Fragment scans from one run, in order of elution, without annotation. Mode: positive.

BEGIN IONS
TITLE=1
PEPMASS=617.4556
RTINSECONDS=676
617.4580 100
540.0076 13
477.9900 12
334.1665 8
351.9627 8
301.1442 8
337.2112 8
333.9511 7
331.9477 7
475.9838 7
558.0137 6
415.9619 6
276.9163 6
268.9954 5
END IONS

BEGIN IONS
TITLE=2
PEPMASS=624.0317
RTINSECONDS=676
622.0295 100
540.0069 17
558.0175 7
477.9881 6
475.9939 5
393.9693 4
455.9879 3
415.9732 3
413.9748 3
624.0292 2
331.9547 2
541.0082 2
289.9432 2
351.9596 1
END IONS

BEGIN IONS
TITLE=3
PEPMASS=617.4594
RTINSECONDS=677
617.4584 100
540.0067 18
558.0165 9
475.9864 7
477.9908 7
309.9576 5
351.2570 5
290.9231 4
415.9742 4
337.2088 4
435.9911 4
411.9788 4
337.1641 3
393.9677 3
END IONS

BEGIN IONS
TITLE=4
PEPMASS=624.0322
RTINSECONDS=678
622.0294 100
540.0056 18
477.9880 7
558.0151 6
475.9922 6
393.9704 4
455.9883 4
413.9782 3
541.0040 3
624.0344 3
331.9552 3
415.9711 3
373.9637 2
290.9243 2
END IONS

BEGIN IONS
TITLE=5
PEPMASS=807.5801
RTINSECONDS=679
807.5816 100
184.0728 22
376.7148 7
472.2030 6
266.1798 6
466.7977 6
481.2126 5
386.0505 5
804.9362 5
342.3033 5
406.2057 5
587.5756 5
352.1519 5
804.2427 5
END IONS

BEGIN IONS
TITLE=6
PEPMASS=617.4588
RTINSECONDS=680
617.4584 100
540.0000 6
477.9979 3
455.9875 3
413.9774 2
309.9532 2
558.0172 2
494.0169 2
415.9715 1
393.9766 1
280.1376 1
269.9301 1
475.9875 1
311.1116 1
END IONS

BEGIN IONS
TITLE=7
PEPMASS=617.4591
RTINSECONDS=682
617.4583 100
540.0024 5
558.0084 4
455.9791 3
475.9946 3
557.1501 2
331.9506 2
353.9743 2
351.9666 2
269.9320 2
477.9886 2
457.9824 2
329.2354 2
497.9867 2
END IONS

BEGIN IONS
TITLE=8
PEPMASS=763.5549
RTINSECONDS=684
763.5527 100
184.0723 29
185.0782 6
761.5961 5
133.9811 4
541.0135 4
191.0142 4
482.1634 4
194.1284 4
199.0249 4
342.3031 4
125.0016 4
344.2070 4
587.3778 4
END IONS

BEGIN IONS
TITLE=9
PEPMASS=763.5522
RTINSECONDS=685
763.5528 100
184.0729 16
222.1679 4
133.0897 3
498.3190 3
268.9773 3
309.1685 3
525.3938 3
177.1198 3
424.9041 3
382.1854 3
233.9946 3
321.1731 3
498.9626 3
END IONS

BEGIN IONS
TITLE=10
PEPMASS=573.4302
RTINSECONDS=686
573.4315 100
274.9878 2
191.1431 2
287.8449 2
334.1811 2
243.0195 2
392.1824 2
344.2288 2
423.1032 2
571.2610 2
416.7935 2
333.1959 2
537.1362 2
237.1125 2
END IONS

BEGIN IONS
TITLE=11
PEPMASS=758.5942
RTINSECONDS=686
184.0735 100
257.2446 13
185.0753 12
169.1981 11
177.1083 11
213.2233 11
258.2451 10
113.1336 10
301.2756 10
117.0931 9
133.0863 9
479.0951 7
550.0009 7
393.3327 6
END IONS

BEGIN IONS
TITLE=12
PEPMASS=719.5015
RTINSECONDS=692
719.5023 100
184.0695 2
125.1625 2
703.1328 2
263.0502 2
185.0089 2
98.1074 2
152.0498 2
203.1104 2
217.0351 2
712.8061 2
134.0822 2
417.3354 2
159.0804 2
END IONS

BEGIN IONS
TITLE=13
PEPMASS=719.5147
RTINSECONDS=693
719.5152 100
184.0697 6
114.0312 2
521.8464 2
124.9904 2
196.0350 2
151.1103 2
391.3182 2
177.1063 2
424.4998 2
158.0019 2
676.4659 2
624.9377 2
716.5968 2
END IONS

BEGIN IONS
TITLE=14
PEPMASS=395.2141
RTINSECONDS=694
174.9882 100
158.9937 68
173.0070 62
189.0014 62
170.9910 49
156.9775 49
116.9705 48
167.0333 46
185.0067 42
176.9835 38
157.0110 38
142.9969 37
198.9990 37
207.0680 33
END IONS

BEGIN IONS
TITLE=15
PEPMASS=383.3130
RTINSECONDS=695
383.3126 100
295.1972 16
313.2035 13
331.2146 11
171.0061 10
219.1061 10
339.2326 8
207.1286 8
155.0205 7
269.1225 7
290.0141 7
143.0189 7
154.9957 7
271.1709 7
END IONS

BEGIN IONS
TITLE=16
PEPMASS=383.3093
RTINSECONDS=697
383.3104 100
331.2195 10
295.1885 9
149.1439 7
177.1293 7
279.3177 7
231.1074 6
158.1210 6
116.0621 6
161.1030 6
152.9992 6
251.1501 6
289.2037 6
79.9322 6
END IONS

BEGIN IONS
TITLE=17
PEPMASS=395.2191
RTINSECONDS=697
170.9933 100
174.9904 93
158.9929 92
189.0035 88
184.9843 63
173.0082 54
349.1921 50
181.0503 42
130.9993 42
191.0031 36
162.9916 35
187.0257 35
176.9860 35
185.0067 34
END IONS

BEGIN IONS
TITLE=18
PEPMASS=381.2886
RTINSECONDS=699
210.0639 100
339.2319 97
256.8110 96
331.2082 94
257.0308 77
110.9716 74
183.9691 74
201.0278 73
178.0034 69
332.1519 69
153.0041 68
170.0560 68
198.0431 68
203.9752 68
END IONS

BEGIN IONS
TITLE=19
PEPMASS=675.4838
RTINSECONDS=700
675.4846 100
184.0752 2
672.5022 2
341.3005 1
288.7256 1
407.2096 1
589.4750 1
322.2368 1
397.1722 1
336.8224 1
357.2097 1
414.9554 1
454.8216 1
496.9812 1
END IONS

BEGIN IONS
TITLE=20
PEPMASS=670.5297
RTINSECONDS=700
622.0093 100
257.2434 84
177.1078 75
169.1889 61
213.2089 37
258.2407 31
670.5350 29
403.3239 28
623.0099 26
621.5736 20
117.0879 20
175.1253 19
342.3092 19
539.9980 18
END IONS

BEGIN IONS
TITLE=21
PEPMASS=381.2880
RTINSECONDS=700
235.9024 100
263.1947 99
285.2069 99
189.0092 97
106.9626 95
194.0349 92
309.1261 92
267.1299 91
251.0581 88
364.2636 88
149.1258 86
283.0558 86
377.9446 86
231.1517 85
END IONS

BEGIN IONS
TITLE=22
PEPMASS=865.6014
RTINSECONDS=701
865.5980 100
575.6390 5
133.0842 4
668.9114 4
120.0795 4
314.0171 4
135.0451 4
367.2021 4
587.7968 4
776.6111 4
391.2406 4
292.9901 4
158.9667 4
570.1202 4
END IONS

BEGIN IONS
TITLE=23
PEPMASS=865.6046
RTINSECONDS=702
865.6034 100
712.9512 9
135.1039 8
170.2019 8
332.1715 8
133.0829 8
214.2135 7
341.2975 7
515.8201 7
184.0212 7
405.7659 7
313.1887 7
291.9419 7
352.3171 7
END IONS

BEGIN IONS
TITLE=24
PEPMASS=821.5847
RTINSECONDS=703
821.5853 100
497.2596 7
184.0746 6
203.0246 5
407.7006 5
299.0886 5
563.8802 5
65.9506 5
177.1055 5
131.0734 5
369.3432 5
257.0941 5
459.1365 5
429.9997 4
END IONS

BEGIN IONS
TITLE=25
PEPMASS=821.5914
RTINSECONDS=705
821.5924 100
777.6470 8
540.3226 4
184.0722 4
154.1155 3
819.7758 3
167.1296 3
169.1900 3
204.0924 3
385.2798 3
497.3019 3
201.0089 3
772.2297 3
177.1166 3
END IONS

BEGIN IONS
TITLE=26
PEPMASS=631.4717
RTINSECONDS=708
631.4766 100
495.0764 3
336.1797 3
252.0812 2
328.2329 2
354.1895 2
321.2302 2
205.0313 2
351.2523 2
210.0338 2
113.9610 2
226.0652 2
472.8160 2
117.1103 1
END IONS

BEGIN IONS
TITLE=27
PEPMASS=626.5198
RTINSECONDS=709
623.0317 100
624.0324 47
169.1965 33
213.2214 30
301.2739 28
257.2531 16
302.2782 14
542.0065 14
214.2262 13
352.9455 13
117.0959 12
559.0246 12
133.0881 12
113.1331 12
END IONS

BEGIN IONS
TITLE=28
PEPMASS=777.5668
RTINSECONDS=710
777.5692 100
184.0772 6
283.8996 3
170.2001 3
251.1936 2
309.2142 2
622.0280 2
104.1105 2
211.1532 2
233.1261 2
494.3384 2
537.2197 2
550.5797 2
453.2616 2
END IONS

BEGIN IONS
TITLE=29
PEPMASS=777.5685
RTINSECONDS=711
777.5695 100
184.0760 4
242.9608 3
492.2105 3
530.1984 2
774.6418 2
378.2517 2
231.9681 2
574.0854 2
405.0926 2
132.0805 2
455.7831 2
281.9504 2
301.2824 2
END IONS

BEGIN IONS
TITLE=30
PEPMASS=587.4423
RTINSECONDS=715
587.4421 100
299.1359 8
300.1426 6
327.2198 6
301.1516 5
215.8910 4
585.1573 4
388.8631 4
543.3308 4
119.0856 4
322.1537 4
114.0893 4
269.1327 4
286.7941 4
END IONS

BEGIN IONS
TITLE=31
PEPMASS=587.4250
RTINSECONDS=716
587.4223 100
299.1259 6
112.0526 4
184.9754 3
408.7690 3
214.1446 3
244.1484 3
388.9889 3
494.1990 3
269.0792 3
438.0995 3
522.9384 3
285.0481 3
377.0196 3
END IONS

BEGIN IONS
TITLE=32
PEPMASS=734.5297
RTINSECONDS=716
184.0660 100
185.0687 7
186.0690 3
407.3126 3
401.4797 3
221.0820 2
302.1989 2
652.9476 2
529.3168 2
622.6050 2
465.7613 2
552.1442 2
371.1894 2
378.1784 2
END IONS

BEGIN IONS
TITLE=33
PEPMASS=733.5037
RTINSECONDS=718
733.5013 100
184.0633 84
185.0683 7
124.9940 4
409.1569 2
240.0839 2
339.8394 2
482.7480 2
327.1283 2
460.2542 2
167.0234 2
101.0609 2
430.9995 2
104.1009 2
END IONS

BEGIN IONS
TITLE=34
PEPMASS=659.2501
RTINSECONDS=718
659.2463 100
616.1448 10
283.2513 9
617.1345 9
299.0961 9
375.1808 9
139.0971 8
385.2678 8
179.1529 8
184.0628 8
345.2029 8
348.2712 8
370.1908 8
106.0240 8
END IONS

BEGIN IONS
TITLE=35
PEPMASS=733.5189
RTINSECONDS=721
733.5186 100
184.0684 42
185.0722 3
181.8492 1
258.2418 1
507.1820 1
257.2315 1
138.8380 1
622.0060 1
185.0010 1
603.4034 1
669.1953 1
731.9451 1
272.9594 1
END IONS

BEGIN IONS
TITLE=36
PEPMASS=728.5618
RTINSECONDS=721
257.2397 100
184.0679 70
213.2168 41
338.2742 39
337.2621 37
177.1050 29
169.1891 29
403.3272 28
363.2700 25
285.2703 25
135.1143 22
178.1096 22
133.0853 21
235.1462 21
END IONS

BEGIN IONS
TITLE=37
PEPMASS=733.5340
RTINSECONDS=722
733.5325 100
184.0710 40
185.0706 3
112.1190 1
177.1167 1
487.7433 1
113.1062 1
136.0814 1
166.0636 1
705.0957 1
185.0082 1
628.5693 1
731.3401 1
293.3038 1
END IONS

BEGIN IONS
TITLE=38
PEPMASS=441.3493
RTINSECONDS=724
441.3502 100
169.0262 8
261.9872 7
397.0588 6
187.0070 6
119.0877 6
141.9781 6
195.9250 6
394.1293 6
438.3578 6
254.9369 6
125.9808 6
184.9646 6
218.9420 6
END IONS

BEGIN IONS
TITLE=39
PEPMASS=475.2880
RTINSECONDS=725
363.1688 100
307.1065 89
251.0454 87
308.1143 33
252.0533 30
364.1721 25
473.3262 17
339.7407 14
209.0159 13
128.8708 11
166.9794 11
264.2668 11
404.2722 11
184.0304 11
END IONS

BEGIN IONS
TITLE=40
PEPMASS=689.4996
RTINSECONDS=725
689.4999 100
494.3971 3
336.1699 3
573.9572 3
184.0748 3
687.4378 3
322.9921 3
237.0274 2
536.9257 2
643.9838 2
133.0866 2
158.9643 2
292.9904 2
253.2710 2
END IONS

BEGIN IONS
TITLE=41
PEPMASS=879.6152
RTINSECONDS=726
879.6171 100
219.0098 3
350.1430 3
185.0731 3
470.1979 2
545.7682 2
170.1904 2
393.0280 2
134.0929 2
184.0712 2
502.3325 2
284.8044 2
302.2779 2
626.5197 2
END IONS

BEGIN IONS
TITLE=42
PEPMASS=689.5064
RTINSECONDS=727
689.5070 100
333.2714 2
591.1091 2
293.2079 1
403.3326 1
612.0725 1
565.8630 1
272.9674 1
490.5646 1
565.6692 1
368.7123 1
226.9996 1
589.7423 1
299.0192 1
END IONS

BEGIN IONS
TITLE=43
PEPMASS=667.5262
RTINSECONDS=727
622.0213 100
623.0223 26
169.1898 22
539.9929 17
191.1299 15
301.2703 15
177.1095 13
558.0123 13
133.0890 13
197.2240 12
213.2250 11
431.9795 10
391.2214 10
385.2760 10
END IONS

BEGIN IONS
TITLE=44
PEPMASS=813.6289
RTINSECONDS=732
184.0730 100
169.1926 33
301.2722 18
177.1134 16
810.6064 15
257.2447 13
175.0958 13
221.1345 12
133.0892 11
170.2004 11
185.0694 10
213.2226 10
131.1037 10
135.0993 9
END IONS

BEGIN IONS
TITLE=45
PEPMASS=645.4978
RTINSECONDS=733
645.4969 100
403.2228 4
133.0844 4
424.0001 3
144.0708 3
269.0800 3
395.2161 3
477.0537 3
565.1179 3
285.3011 3
345.1962 3
375.9591 3
186.0219 3
482.2080 3
END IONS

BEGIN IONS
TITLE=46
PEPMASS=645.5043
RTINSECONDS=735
645.5023 100
478.6921 3
211.1529 3
241.0640 3
241.1504 3
135.0882 3
154.0773 2
362.9952 2
229.0515 2
324.1614 2
522.7111 2
141.0509 2
328.2469 2
372.3560 2
END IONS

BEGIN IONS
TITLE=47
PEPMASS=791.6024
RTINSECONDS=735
791.6000 100
184.0783 13
185.0841 6
605.5603 5
606.5571 4
603.5404 3
255.0601 3
233.1247 3
607.5775 3
479.2663 2
404.2931 2
614.8702 2
772.9835 2
169.0330 2
END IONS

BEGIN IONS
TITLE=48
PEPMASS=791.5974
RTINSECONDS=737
791.5972 100
184.0779 7
605.5661 4
606.5565 3
656.4642 3
183.0643 2
267.2068 2
209.1512 2
671.2396 2
388.8074 2
127.1494 2
213.2271 2
692.5100 2
395.1632 2
END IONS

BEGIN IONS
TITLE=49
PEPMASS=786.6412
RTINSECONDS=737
184.0766 100
257.2502 19
213.2251 13
185.0766 11
169.1969 9
177.1157 8
258.2540 6
131.1071 6
301.2734 6
235.1597 5
403.3534 5
125.0043 4
173.1238 4
412.1553 4
END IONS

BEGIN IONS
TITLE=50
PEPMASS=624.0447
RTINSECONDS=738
622.0404 100
540.0157 16
477.9977 6
393.9767 5
455.9941 4
558.0262 4
624.0416 4
476.0013 4
413.9862 3
331.9591 2
415.9798 2
351.9685 2
541.0178 2
269.9422 2
END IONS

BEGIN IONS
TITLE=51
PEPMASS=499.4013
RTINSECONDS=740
499.4026 100
497.2817 14
441.2188 9
497.3287 6
177.1264 4
362.9496 4
173.1365 4
193.9946 4
256.2643 4
315.2161 4
291.0234 4
133.0796 3
171.0140 3
242.9105 3
END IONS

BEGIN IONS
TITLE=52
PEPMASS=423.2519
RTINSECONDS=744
174.9910 100
341.1992 92
185.0120 82
158.9968 81
173.0101 80
189.0063 74
199.0023 65
359.2125 62
184.9889 61
195.0712 61
199.0287 61
170.9965 51
157.0184 50
191.0025 49
END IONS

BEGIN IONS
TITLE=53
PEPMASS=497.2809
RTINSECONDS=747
497.2787 100
441.2195 56
442.2179 13
239.8979 13
256.1364 13
241.8415 12
309.1176 12
415.3521 11
178.1618 11
397.8456 11
252.9499 11
258.9340 11
247.1876 11
220.9618 10
END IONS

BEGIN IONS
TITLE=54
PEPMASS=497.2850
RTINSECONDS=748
497.2879 100
441.2208 29
115.9645 17
364.1770 16
270.9586 15
442.7576 14
406.4952 12
228.9505 12
187.9875 11
341.9398 11
191.0468 11
137.1442 11
242.9268 11
304.0181 11
END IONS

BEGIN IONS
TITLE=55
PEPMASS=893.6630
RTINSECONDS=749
893.6649 100
302.2792 3
301.2729 3
517.3222 3
308.2717 2
221.1366 2
417.1768 2
448.3632 2
883.2413 2
418.3022 2
836.5904 2
170.2019 2
405.8182 2
452.2438 2
END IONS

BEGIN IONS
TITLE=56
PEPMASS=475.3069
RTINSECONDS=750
251.0534 100
307.1183 99
363.1803 83
364.1826 36
252.0637 26
175.0207 17
308.1184 16
419.2462 14
115.9715 13
161.1371 13
396.6567 11
399.2501 11
239.2595 11
253.0482 11
END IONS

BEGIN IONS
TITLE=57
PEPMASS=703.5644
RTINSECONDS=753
703.5613 100
184.0817 20
339.3055 14
356.2265 5
279.2809 3
266.2940 3
364.2788 3
340.3085 3
239.2583 3
365.2780 3
662.2291 2
147.0156 2
341.2119 2
561.5369 2
END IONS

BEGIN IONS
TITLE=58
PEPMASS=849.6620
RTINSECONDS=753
849.6622 100
519.2849 6
520.2787 4
177.1199 2
431.2279 2
535.0845 2
715.5715 2
258.2645 2
235.1651 2
287.2915 2
346.3163 2
429.1974 2
213.8340 2
265.2711 2
END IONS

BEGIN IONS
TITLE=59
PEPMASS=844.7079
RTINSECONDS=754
257.2601 100
169.2030 62
177.1227 57
844.7065 53
301.2891 45
175.1421 44
184.0784 38
117.0992 37
133.0910 36
661.6423 33
235.1587 31
131.1144 26
329.3164 26
161.1239 25
END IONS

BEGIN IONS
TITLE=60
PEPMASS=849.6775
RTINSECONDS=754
849.6751 100
519.2864 4
184.0819 2
257.2552 2
528.7343 2
231.0806 2
520.2933 2
258.2708 2
284.0317 2
374.3564 2
574.0005 2
175.1494 2
477.1681 2
95.0903 2
END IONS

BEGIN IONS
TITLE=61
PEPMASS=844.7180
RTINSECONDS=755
257.2626 100
169.2063 53
177.1235 51
844.7237 49
213.2307 43
519.2961 41
175.1445 33
285.3032 31
113.1385 22
241.2638 22
235.1650 21
330.3207 21
176.1414 20
519.4624 19
END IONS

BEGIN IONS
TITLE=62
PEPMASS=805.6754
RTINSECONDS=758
805.6757 100
184.0912 7
158.0273 4
497.3273 4
145.1372 4
157.0443 3
343.8195 3
441.1727 3
690.1703 3
233.1483 3
803.7158 3
622.4218 3
642.1653 3
769.7288 3
END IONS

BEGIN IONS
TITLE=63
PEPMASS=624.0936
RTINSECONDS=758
622.0885 100
540.0578 16
478.0342 5
558.0679 5
476.0374 4
394.0087 4
456.0289 4
624.0940 3
541.0584 3
331.9871 2
351.9933 2
289.9704 2
333.9785 2
414.0154 2
END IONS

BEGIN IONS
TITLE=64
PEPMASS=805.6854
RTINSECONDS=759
805.6877 100
184.0950 5
362.2774 2
286.3067 2
177.1285 2
793.7707 2
158.0218 2
492.4709 2
624.5875 2
141.1742 2
327.2618 2
512.7157 2
735.6547 2
302.3149 2
END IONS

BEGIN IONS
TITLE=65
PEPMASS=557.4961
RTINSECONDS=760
557.4973 100
333.2345 4
102.0787 4
144.0879 4
355.1205 4
289.1880 4
507.2883 4
151.1292 4
199.0156 4
219.2388 4
299.3341 4
211.1991 3
215.8466 3
484.7112 3
END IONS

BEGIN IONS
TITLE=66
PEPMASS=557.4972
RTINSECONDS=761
557.4973 100
333.2268 4
497.3348 4
334.2456 4
141.1767 3
165.1218 3
117.1080 3
129.1662 3
144.0909 3
203.0405 3
417.1681 3
313.9675 3
424.3118 3
175.1553 2
END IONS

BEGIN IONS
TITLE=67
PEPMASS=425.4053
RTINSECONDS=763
425.4041 100
171.0135 34
189.0271 26
159.0138 25
199.0494 22
155.0544 22
359.2470 21
126.9825 21
185.0305 21
193.0388 18
172.0122 18
116.9932 17
183.0712 17
155.0026 17
END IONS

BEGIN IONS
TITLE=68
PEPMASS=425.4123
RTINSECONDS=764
425.4082 100
173.0325 39
185.0069 29
177.0051 28
189.0280 27
145.0358 24
156.9985 23
187.0293 23
131.0171 22
153.0141 21
183.0715 20
203.0401 19
159.0140 18
173.0138 17
END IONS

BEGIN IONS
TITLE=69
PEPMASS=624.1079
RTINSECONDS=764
622.1047 100
540.0719 17
478.0472 7
558.0873 5
394.0179 4
456.0424 3
624.1104 3
476.0503 3
416.0225 3
541.0789 2
331.9938 2
414.0253 2
352.0053 2
289.9778 2
END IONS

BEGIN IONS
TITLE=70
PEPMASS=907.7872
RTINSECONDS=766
907.7858 100
306.0212 22
404.4930 5
176.1547 4
242.0326 4
426.1939 4
519.3739 4
576.6058 4
631.7218 4
113.1475 4
219.9299 4
242.2646 4
267.8773 4
418.8715 4
END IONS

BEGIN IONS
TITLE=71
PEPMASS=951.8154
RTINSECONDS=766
951.8288 100
782.6813 15
162.9373 14
301.1902 12
555.3301 12
282.0402 11
947.8461 11
245.2565 11
227.0830 11
757.9427 10
287.0230 10
177.1349 10
355.2330 10
407.3005 10
END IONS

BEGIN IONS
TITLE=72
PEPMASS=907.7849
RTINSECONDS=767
907.7792 100
306.0173 7
213.2505 6
175.1490 5
177.1337 5
345.3433 4
117.1080 4
307.0272 3
766.6511 3
339.0662 3
597.4049 3
510.2527 3
156.9836 3
215.1707 3
END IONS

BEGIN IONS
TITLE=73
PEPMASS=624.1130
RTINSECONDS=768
622.1084 100
540.0737 15
478.0517 6
558.0866 5
394.0214 5
456.0430 4
476.0532 3
414.0307 3
331.9950 3
624.1109 2
416.0265 2
352.0067 2
541.0817 2
289.9801 2
END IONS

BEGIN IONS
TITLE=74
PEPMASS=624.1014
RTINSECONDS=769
622.0980 100
540.0657 15
478.0427 5
558.0778 5
394.0123 4
476.0452 3
456.0376 3
624.1009 3
414.0217 3
541.0678 2
331.9889 2
416.0193 2
351.9979 2
458.0329 1
END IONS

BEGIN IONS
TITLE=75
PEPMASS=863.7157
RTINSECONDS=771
863.7123 100
268.0229 10
497.3211 7
284.0209 7
429.2144 6
775.5692 6
646.5962 6
184.9073 5
751.2335 5
784.4631 5
437.9937 5
447.2990 5
197.9866 5
337.1925 5
END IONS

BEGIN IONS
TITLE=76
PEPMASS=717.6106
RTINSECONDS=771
717.6095 100
184.0903 30
241.0402 8
496.5811 7
179.1530 7
182.9501 7
541.2415 6
360.2489 6
401.1013 6
128.1579 6
255.1917 6
614.3008 6
404.7843 6
407.2837 6
END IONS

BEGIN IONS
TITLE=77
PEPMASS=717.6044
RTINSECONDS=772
717.6080 100
184.0883 29
156.0248 7
111.1234 7
339.3124 5
577.6141 5
179.0815 5
447.4345 5
185.0883 5
359.3979 5
635.3637 5
190.0254 4
125.1281 4
145.1806 4
END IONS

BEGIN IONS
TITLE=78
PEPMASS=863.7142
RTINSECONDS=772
863.7123 100
264.2883 4
175.1556 3
284.0365 3
306.0168 3
185.0938 3
454.3018 3
463.8379 3
241.2793 3
284.0097 3
562.2954 3
459.3165 3
577.5611 3
171.2186 3
END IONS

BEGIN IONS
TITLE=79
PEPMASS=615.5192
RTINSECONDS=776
615.5208 100
115.0619 7
447.9279 5
317.2308 5
368.7375 5
521.3356 5
284.3101 5
505.3700 5
153.1701 5
107.0524 5
339.2777 5
365.9944 5
193.1618 5
217.2092 5
END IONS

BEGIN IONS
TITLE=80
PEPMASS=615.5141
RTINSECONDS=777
615.5145 100
367.7274 7
182.9040 5
263.1130 5
284.9785 5
349.2606 5
134.9868 5
459.2998 5
541.4465 5
152.0417 5
153.1369 5
356.0056 5
540.0381 5
337.3645 4
END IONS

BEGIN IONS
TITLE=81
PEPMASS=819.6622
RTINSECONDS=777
819.6632 100
184.0824 21
260.0780 6
360.3583 6
385.1042 5
152.1594 5
184.1212 5
677.8125 5
634.6129 5
816.7153 5
593.1486 5
515.3033 5
437.1192 5
632.6011 5
END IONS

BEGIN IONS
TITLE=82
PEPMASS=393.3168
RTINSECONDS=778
149.0319 100
174.9984 18
393.3180 17
167.0411 14
185.1059 11
331.1963 11
150.0353 10
255.1059 9
163.0903 9
171.0045 9
97.0691 9
126.9783 8
167.0154 8
114.1006 8
END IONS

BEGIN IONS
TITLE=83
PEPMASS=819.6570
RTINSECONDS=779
819.6572 100
184.0810 12
185.0830 10
287.3036 8
633.6097 7
156.9500 6
127.1559 6
327.8788 6
732.1447 6
321.0116 6
389.7696 6
445.4847 6
385.2150 5
736.8693 5
END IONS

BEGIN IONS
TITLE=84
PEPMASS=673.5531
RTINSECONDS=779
673.5536 100
413.2822 12
393.3161 11
455.5176 10
214.9182 9
385.9957 8
133.0916 8
335.8307 8
583.1372 8
264.2843 8
580.5145 7
214.0478 7
435.0011 7
137.9981 7
END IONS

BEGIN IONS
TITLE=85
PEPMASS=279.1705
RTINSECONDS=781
149.0303 100
121.0338 21
150.0329 13
121.0678 13
159.1280 11
254.0765 11
233.1423 11
149.1418 10
189.8895 10
233.1150 10
134.1066 10
194.8882 9
244.8932 9
192.8787 9
END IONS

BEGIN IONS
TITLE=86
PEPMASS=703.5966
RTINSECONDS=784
184.0797 100
339.3030 18
313.2862 12
340.3029 6
266.2954 5
364.2642 5
565.5771 4
535.2305 4
169.1644 4
97.1105 4
311.2646 4
505.1706 4
111.1273 4
184.1203 4
END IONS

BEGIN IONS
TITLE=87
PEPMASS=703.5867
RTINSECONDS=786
184.0795 100
339.2962 13
185.0796 11
340.3038 9
561.5368 5
291.2433 4
205.2029 4
451.2424 4
314.2778 3
155.0131 3
341.1379 3
391.6677 3
247.2517 3
121.0400 3
END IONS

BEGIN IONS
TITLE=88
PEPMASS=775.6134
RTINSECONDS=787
184.0795 100
775.6068 85
186.0804 14
392.9585 10
496.8976 10
321.2328 9
321.1900 9
309.2444 9
435.2849 9
179.1841 8
185.8898 8
381.1136 8
104.1075 8
264.2776 8
END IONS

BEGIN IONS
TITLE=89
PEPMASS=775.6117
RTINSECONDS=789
775.6044 100
184.0793 64
339.2954 15
184.1108 15
185.0785 13
772.6578 10
592.5469 9
212.1543 9
358.8784 8
465.2321 8
466.3089 8
117.0794 8
310.7213 7
631.5661 7
END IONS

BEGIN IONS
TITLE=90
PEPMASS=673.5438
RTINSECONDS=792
673.5418 100
313.2781 11
184.0789 10
266.2856 9
198.0455 9
391.3024 9
430.7485 8
473.1775 8
365.1258 8
421.9692 8
283.2117 8
307.2734 8
645.3073 8
354.9102 8
END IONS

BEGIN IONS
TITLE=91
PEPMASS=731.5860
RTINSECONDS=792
184.0796 100
731.5853 47
337.2828 12
339.2972 10
185.0799 10
307.3073 8
125.0079 7
338.2784 6
340.3093 6
99.0139 5
72.0197 5
628.0090 5
92.0612 5
294.3301 5
END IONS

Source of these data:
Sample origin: Homo sapiens
Acquired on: maXis
Study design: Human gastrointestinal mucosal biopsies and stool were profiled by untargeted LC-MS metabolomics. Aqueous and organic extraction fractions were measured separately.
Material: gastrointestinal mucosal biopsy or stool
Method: aqueous extract, maXis
Title: Human dataset
